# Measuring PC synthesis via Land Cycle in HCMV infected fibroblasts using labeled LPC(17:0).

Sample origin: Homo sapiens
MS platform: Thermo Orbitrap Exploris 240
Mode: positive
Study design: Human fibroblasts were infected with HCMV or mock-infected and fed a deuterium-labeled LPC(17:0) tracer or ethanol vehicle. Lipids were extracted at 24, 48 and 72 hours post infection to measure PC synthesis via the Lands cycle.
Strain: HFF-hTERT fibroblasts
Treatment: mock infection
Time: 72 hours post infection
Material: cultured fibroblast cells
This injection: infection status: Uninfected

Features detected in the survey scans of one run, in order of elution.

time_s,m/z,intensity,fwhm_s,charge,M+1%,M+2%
431,814.6032,3.1e5,4,-,-,-
431,811.5282,2.1e5,4,-,-,-
431,781.0524,2.0e5,4,-,-,-
431,625.2366,1.6e5,19,-,-,-
431,913.5773,3.1e5,5,-,-,-
431,394.3469,2.4e5,7,-,-,-
432,853.5703,3.1e5,9,-,-,-
432,891.5960,2.8e5,4,-,-,-
433,903.5957,4.3e5,6,-,-,-
433,909.6259,3.4e5,7,-,-,-
433,413.2662,4.1e5,18,-,-,-
433,631.5661,3.1e5,7,-,-,-
433,832.2404,2.7e5,9,-,-,-
433,812.5175,2.6e5,3,-,-,-
433,914.5815,1.8e5,4,-,-,-
434,502.3524,2.0e5,11,-,-,-
434,563.5037,2.9e5,6,-,-,-
434,395.2258,2.7e5,17,-,-,-
434,745.6030,2.4e5,5,-,-,-
435,698.2546,3.3e5,15,-,-,-
436,826.5090,2.1e5,4,-,-,-
436,714.5424,1.8e5,5,-,-,-
436,299.0617,4.3e5,3,-,-,-
436,540.5349,4.3e5,6,-,-,-
436,830.5674,3.4e5,11,1,55,-
436,540.1596,3.2e5,4,-,-,-
436,769.0523,2.1e5,6,-,-,-
436,777.0669,2.1e5,7,-,-,-
437,771.0671,3.9e5,7,-,-,-
437,521.1368,3.2e5,4,-,-,-
437,775.0538,2.7e5,5,-,-,-
437,831.5400,1.6e5,4,-,-,-
438,209.1173,3.9e5,30,-,-,-
438,853.5290,2.7e5,10,-,-,-
439,520.3629,2.8e5,11,-,-,-
439,819.5705,3.8e5,9,-,-,-
439,419.3154,3.0e5,8,-,-,-
439,489.2245,2.7e5,34,-,-,-
440,1461.0724,3.2e5,7,-,-,-
440,831.6584,2.8e5,6,-,-,-
440,1482.0495,2.5e5,2,1,124,-
440,1499.0871,1.5e5,4,-,-,-
441,602.5259,2.1e5,4,-,-,-
441,1506.0490,2.0e5,5,-,-,-
441,800.5203,4.2e5,6,-,-,-
441,692.5225,3.6e5,6,-,-,-
441,782.0602,2.5e5,4,-,-,-
442,1503.1171,3.1e5,4,-,-,-
442,767.5619,2.9e5,5,-,-,-
442,707.5415,2.8e5,7,-,-,-
442,1489.0998,2.2e5,7,-,-,-
442,847.5998,3.4e5,7,-,-,-
442,656.5825,3.0e5,6,-,-,-
442,483.2711,1.9e5,4,-,-,-
443,441.2247,4.0e5,12,-,-,-
443,798.5006,3.1e5,4,-,-,-
443,698.2556,2.8e5,11,-,-,-
443,1485.0706,2.6e5,6,-,-,-
443,687.2012,2.1e5,6,-,-,-
443,832.2410,2.1e5,4,-,-,-
444,701.5306,3.4e5,5,-,-,-
444,784.0751,3.4e5,4,-,-,-
444,867.5855,3.0e5,4,-,-,-
444,891.5862,1.5e5,4,-,-,-
444,810.5409,3.4e5,6,-,-,-
444,381.1674,1.9e5,7,-,-,-
445,824.5391,3.1e5,6,-,-,-
446,750.5366,3.4e5,5,-,-,-
446,934.6371,3.0e5,2,-,-,-
446,624.2359,2.8e5,28,-,-,-
446,612.1818,2.5e5,9,-,-,-
446,704.5580,3.4e5,9,-,-,-
446,804.5537,3.1e5,4,-,-,-
446,341.2688,2.8e5,5,-,-,-
446,264.2685,2.4e5,2,-,-,-
447,1487.0864,2.2e5,5,-,-,-
448,757.6215,3.4e5,7,-,-,-
449,1501.1043,3.9e5,4,-,-,-
450,1503.1145,4.1e5,4,-,-,-
452,872.5756,4.1e5,10,-,-,-
453,1337.8682,4.4e5,5,-,-,-
453,833.5876,3.7e5,7,-,-,-
454,1489.1039,3.3e5,4,-,-,-
454,604.5380,3.0e5,4,-,-,-
455,603.5349,4.2e5,7,-,-,-
455,845.6735,3.2e5,4,-,-,-
455,757.5911,2.4e5,9,-,-,-
455,466.2587,2.2e5,7,-,-,-
455,1533.1591,3.3e5,7,-,-,-
455,1510.0839,2.8e5,3,-,-,-
455,624.2360,2.7e5,24,-,-,-
455,799.5492,2.2e5,4,-,-,-
456,796.0763,3.7e5,6,-,-,-
457,522.5242,3.4e5,4,-,-,-
457,566.5313,2.8e5,4,-,-,-
457,423.2143,2.0e5,8,-,-,-
457,705.5905,1.9e5,4,-,-,-
457,588.5119,1.7e5,2,-,-,-
457,798.0906,4.3e5,9,-,-,-
457,824.5564,3.1e5,5,-,-,-
